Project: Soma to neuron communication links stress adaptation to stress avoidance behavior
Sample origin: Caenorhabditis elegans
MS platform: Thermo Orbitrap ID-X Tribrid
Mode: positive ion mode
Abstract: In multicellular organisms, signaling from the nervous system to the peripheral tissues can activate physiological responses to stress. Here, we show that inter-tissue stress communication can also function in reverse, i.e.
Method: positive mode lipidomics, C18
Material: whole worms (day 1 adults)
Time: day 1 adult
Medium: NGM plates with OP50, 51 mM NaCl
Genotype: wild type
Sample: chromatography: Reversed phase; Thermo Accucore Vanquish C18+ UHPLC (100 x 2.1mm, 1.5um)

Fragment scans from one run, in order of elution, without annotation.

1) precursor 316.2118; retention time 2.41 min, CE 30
50.0644: 359, 102.0910: 1000, 111.0440: 889, 123.1143: 490, 216.1229: 529, 316.2134: 781

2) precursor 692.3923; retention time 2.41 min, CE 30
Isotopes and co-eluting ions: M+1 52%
86.0964: 34, 184.0731: 1000

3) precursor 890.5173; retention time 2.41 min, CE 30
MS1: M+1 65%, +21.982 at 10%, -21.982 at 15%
184.0732: 1000, 890.5188: 43

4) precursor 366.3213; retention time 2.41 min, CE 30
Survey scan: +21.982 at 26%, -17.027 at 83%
56.0864: 258, 57.0699: 460, 71.0856: 785, 83.0856: 429, 85.1012: 1000, 123.0805: 410, 133.0861: 495, 173.0280: 303, 184.0745: 424

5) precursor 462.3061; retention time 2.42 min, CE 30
53.0126: 616, 85.0466: 597, 88.1119: 1000, 99.0442: 962, 270.2184: 694, 419.2125: 895

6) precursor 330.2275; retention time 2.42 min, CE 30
62.3356: 905, 75.2623: 1000, 79.5403: 954, 112.7803: 927

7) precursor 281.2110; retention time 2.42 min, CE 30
83.0849: 231, 104.9922: 1000, 158.8755: 200, 190.1363: 196, 208.1465: 225

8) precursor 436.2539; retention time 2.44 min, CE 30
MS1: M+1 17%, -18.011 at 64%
57.9413: 554, 70.9111: 560, 97.0646: 1000, 99.0441: 928, 208.2528: 506

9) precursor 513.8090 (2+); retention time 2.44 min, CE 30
123.1168: 598, 195.6415: 107, 195.8965: 102, 202.1079: 344, 202.6085: 101, 209.5392: 97, 216.1226: 1000, 217.1261: 135, 246.1325: 731, 284.1850: 180, 284.6831: 623, 285.1843: 153, 291.1940: 140, 292.8822: 109, 391.7437: 700, 392.2476: 236, 406.7501: 577, 407.2514: 240, 485.2892: 318, 513.8070: 768, 699.4070: 211, 729.4174: 234, 839.1144: 111

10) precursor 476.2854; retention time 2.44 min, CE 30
59.0605: 274, 88.1116: 355, 113.0598: 266, 116.0703: 609, 233.1542: 619, 364.1749: 302, 375.2630: 1000, 390.3802: 269

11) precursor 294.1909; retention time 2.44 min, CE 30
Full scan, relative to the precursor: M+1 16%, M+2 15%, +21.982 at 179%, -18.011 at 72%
66.9552: 1000, 74.0158: 861, 85.1088: 854, 93.9034: 847, 265.0970: 947, 277.0832: 937

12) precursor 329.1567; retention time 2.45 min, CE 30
72.7043: 850, 78.0226: 930, 102.7258: 873, 136.3147: 962, 323.9716: 1000

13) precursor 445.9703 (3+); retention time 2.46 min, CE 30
139.0760: 237, 185.0150: 231, 202.1083: 338, 284.1852: 277, 334.7267: 481, 335.2299: 537, 445.9726: 1000, 576.3697: 491, 585.3749: 685, 586.3743: 251, 628.4162: 261

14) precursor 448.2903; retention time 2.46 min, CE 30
88.1120: 1000, 102.1276: 278, 111.0802: 309, 123.0806: 416, 178.9821: 268, 329.8091: 291

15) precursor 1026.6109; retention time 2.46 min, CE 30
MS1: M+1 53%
123.1170: 249, 145.0487: 74, 166.1594: 194, 184.0740: 108, 216.1230: 669, 246.1339: 596, 285.1818: 205, 298.2010: 159, 328.2140: 176, 529.3162: 123, 581.3826: 89, 611.3915: 156, 782.4727: 193, 812.4915: 218, 1026.6067: 1000

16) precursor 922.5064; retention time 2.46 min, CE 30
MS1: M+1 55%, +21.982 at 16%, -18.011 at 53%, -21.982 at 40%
184.0731: 1000

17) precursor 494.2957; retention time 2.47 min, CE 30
59.0598: 639, 104.1065: 1000, 115.0746: 591, 175.1509: 614, 184.0724: 841, 201.0834: 685

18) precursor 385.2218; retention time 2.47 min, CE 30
53.9277: 583, 59.0602: 841, 109.0649: 876, 123.0415: 1000, 209.1677: 619, 255.2081: 729

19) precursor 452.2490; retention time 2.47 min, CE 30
58.6741: 557, 64.8026: 569, 72.1797: 580, 72.5076: 498, 133.0858: 1000, 239.1493: 582

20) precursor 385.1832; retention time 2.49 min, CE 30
65.0856: 834, 88.1122: 1000, 89.0120: 756, 230.0670: 722, 296.3563: 919, 313.2672: 819

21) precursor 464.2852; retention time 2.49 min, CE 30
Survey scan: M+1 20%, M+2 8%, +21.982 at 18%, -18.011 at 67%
58.4592: 565, 60.7410: 485, 88.1122: 588, 184.0726: 1000, 203.9619: 548, 223.4481: 528

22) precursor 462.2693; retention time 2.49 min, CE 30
88.1119: 561, 97.0644: 419, 102.1280: 402, 109.1012: 264, 115.0747: 287, 135.1297: 253, 221.8418: 253, 419.2162: 1000

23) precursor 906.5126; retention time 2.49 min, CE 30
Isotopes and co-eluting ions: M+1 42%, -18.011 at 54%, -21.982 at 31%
184.0731: 1000, 185.0768: 37

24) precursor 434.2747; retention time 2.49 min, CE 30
88.1116: 1000, 99.0444: 689, 105.9995: 524, 113.0597: 735, 123.0809: 719

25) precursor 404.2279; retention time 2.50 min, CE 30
53.0668: 447, 88.1119: 1000, 97.0646: 466, 99.0437: 479, 113.0597: 506, 115.0743: 496, 137.0967: 408, 278.3176: 432

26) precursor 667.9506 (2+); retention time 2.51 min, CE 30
146.4995: 36, 166.1590: 40, 184.0732: 1000, 202.1075: 64, 230.5534: 40, 308.6935: 33, 375.6175: 34, 376.2703: 50, 385.2711: 105, 476.3133: 49, 517.3610: 54, 517.8609: 54, 576.3640: 54, 667.9512: 770, 868.5566: 91, 1151.7308: 166, 1152.7191: 67

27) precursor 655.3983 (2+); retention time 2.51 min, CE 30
165.3044: 105, 184.0735: 514, 184.1693: 123, 202.1082: 131, 216.1228: 482, 334.7265: 147, 368.4871: 116, 476.3200: 152, 548.3431: 202, 548.8423: 192, 655.3973: 1000, 801.2655: 118, 868.5557: 125, 1012.6022: 134, 1293.9628: 119

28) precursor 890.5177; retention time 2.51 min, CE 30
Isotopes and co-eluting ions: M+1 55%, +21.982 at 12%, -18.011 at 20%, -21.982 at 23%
184.0731: 1000, 890.5211: 37

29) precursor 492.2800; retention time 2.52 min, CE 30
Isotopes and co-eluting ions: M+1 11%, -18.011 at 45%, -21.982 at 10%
88.1124: 601, 88.9012: 513, 97.0644: 574, 131.1378: 461, 170.1442: 586, 181.9896: 465, 363.1719: 1000, 482.5752: 604

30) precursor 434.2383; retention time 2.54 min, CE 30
88.1119: 1000, 99.0443: 806, 123.0800: 592, 127.8743: 685, 127.8864: 611

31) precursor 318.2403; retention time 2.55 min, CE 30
53.0662: 304, 69.0699: 314, 95.0856: 437, 97.0647: 882, 99.0440: 1000, 101.0599: 778, 109.1013: 286, 113.0597: 703, 115.0080: 320, 115.0752: 642, 157.0865: 578, 318.2418: 728

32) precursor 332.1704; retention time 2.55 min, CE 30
88.1121: 982, 114.1540: 623, 169.0858: 1000, 307.7627: 706

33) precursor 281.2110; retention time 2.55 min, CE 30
51.1166: 298, 104.9924: 1000, 113.3210: 262, 122.6412: 339, 122.7292: 340, 123.0800: 341, 214.5195: 282

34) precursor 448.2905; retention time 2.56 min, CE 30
59.0603: 236, 88.1121: 1000, 96.9138: 212, 108.9785: 193

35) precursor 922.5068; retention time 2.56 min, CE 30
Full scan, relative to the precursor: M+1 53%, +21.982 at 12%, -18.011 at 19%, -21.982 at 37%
184.0732: 1000

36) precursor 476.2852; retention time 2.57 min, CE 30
59.0606: 1000, 88.1121: 837, 123.0808: 722, 439.2819: 650, 462.8068: 667, 463.1220: 599

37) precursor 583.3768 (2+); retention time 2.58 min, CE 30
123.1166: 252, 128.1068: 46, 159.0646: 46, 166.1593: 66, 184.1700: 42, 202.1070: 174, 216.1227: 722, 284.1857: 105, 285.1821: 52, 298.2005: 61, 334.7263: 135, 375.7662: 120, 376.2682: 77, 385.2691: 53, 432.7829: 68, 476.3168: 249, 476.8183: 83, 485.2876: 112, 499.3005: 59, 567.3630: 73, 568.3672: 40, 583.3768: 1000, 585.3715: 81, 768.4583: 64, 868.5497: 181, 869.5532: 92, 982.5825: 237, 983.5857: 117

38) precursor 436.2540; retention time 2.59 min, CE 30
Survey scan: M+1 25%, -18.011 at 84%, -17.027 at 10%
97.0646: 1000, 124.8942: 728, 288.9164: 747, 317.3888: 715, 383.4719: 838

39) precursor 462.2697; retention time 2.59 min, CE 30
88.1121: 756, 97.0646: 551, 99.0436: 361, 102.0912: 759, 102.1274: 343, 184.0725: 435, 333.3315: 315, 334.7295: 609, 419.2179: 1000

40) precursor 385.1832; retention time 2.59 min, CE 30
88.1119: 1000, 109.0647: 858, 123.0421: 603, 123.0800: 597, 235.8228: 684, 312.2946: 579

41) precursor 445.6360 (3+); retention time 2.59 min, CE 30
184.1696: 205, 193.1394: 250, 202.1079: 531, 234.1782: 164, 265.6366: 126, 284.6839: 175, 334.7285: 936, 335.2299: 268, 412.6084: 157, 425.7764: 192, 445.6357: 1000, 497.3820: 141, 576.3687: 270, 576.8701: 170, 585.3719: 672, 586.3752: 240, 830.4670: 144

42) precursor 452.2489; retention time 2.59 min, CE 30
83.0616: 831, 89.0594: 1000, 126.1673: 926, 367.3678: 884

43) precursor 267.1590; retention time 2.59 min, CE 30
60.0924: 634, 95.0855: 756, 121.1013: 609, 123.0797: 633, 169.0864: 1000, 267.1552: 721

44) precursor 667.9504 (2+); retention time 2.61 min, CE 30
166.1588: 58, 184.0732: 186, 184.1696: 226, 202.1078: 96, 284.1858: 34, 285.1802: 41, 302.1971: 68, 375.7667: 74, 385.2717: 99, 467.3443: 44, 476.3167: 122, 476.8192: 52, 485.2862: 45, 517.3561: 240, 517.8568: 99, 567.3678: 32, 576.3734: 27, 585.3749: 35, 617.9060: 91, 618.4057: 29, 667.9505: 1000, 768.4695: 37, 850.5374: 33, 868.5478: 115, 869.5588: 38, 1051.6573: 34, 1151.7335: 198, 1152.7350: 124

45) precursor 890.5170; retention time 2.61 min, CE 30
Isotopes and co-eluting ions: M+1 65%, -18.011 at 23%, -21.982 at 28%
184.0731: 1000

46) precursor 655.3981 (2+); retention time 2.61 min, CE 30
184.0731: 246, 184.1696: 239, 202.1075: 135, 216.1228: 346, 253.4966: 53, 285.1813: 96, 298.1988: 86, 360.1666: 130, 375.7684: 79, 406.7473: 137, 447.7930: 96, 463.7670: 69, 476.3198: 79, 498.2927: 77, 504.8047: 152, 548.3415: 201, 548.8425: 96, 605.8571: 107, 655.3989: 1000, 1012.6021: 143

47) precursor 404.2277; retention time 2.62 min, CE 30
59.1386: 392, 64.4734: 433, 76.4731: 433, 86.7467: 397, 88.1121: 1000, 97.0651: 512, 97.3457: 411, 116.4336: 410, 123.0803: 610, 125.4211: 386, 144.6628: 369

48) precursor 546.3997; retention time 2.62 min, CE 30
184.0731: 1000

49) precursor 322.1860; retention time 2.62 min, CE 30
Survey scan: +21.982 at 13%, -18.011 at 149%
53.0308: 772, 57.0700: 1000, 71.0855: 970, 99.0435: 898

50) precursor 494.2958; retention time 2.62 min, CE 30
70.8934: 656, 72.0811: 1000, 78.1104: 646, 123.0812: 759, 472.9912: 713

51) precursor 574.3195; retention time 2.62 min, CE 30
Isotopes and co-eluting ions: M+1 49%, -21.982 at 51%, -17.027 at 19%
119.0854: 1000, 259.9096: 78, 271.1343: 120, 545.7744: 90
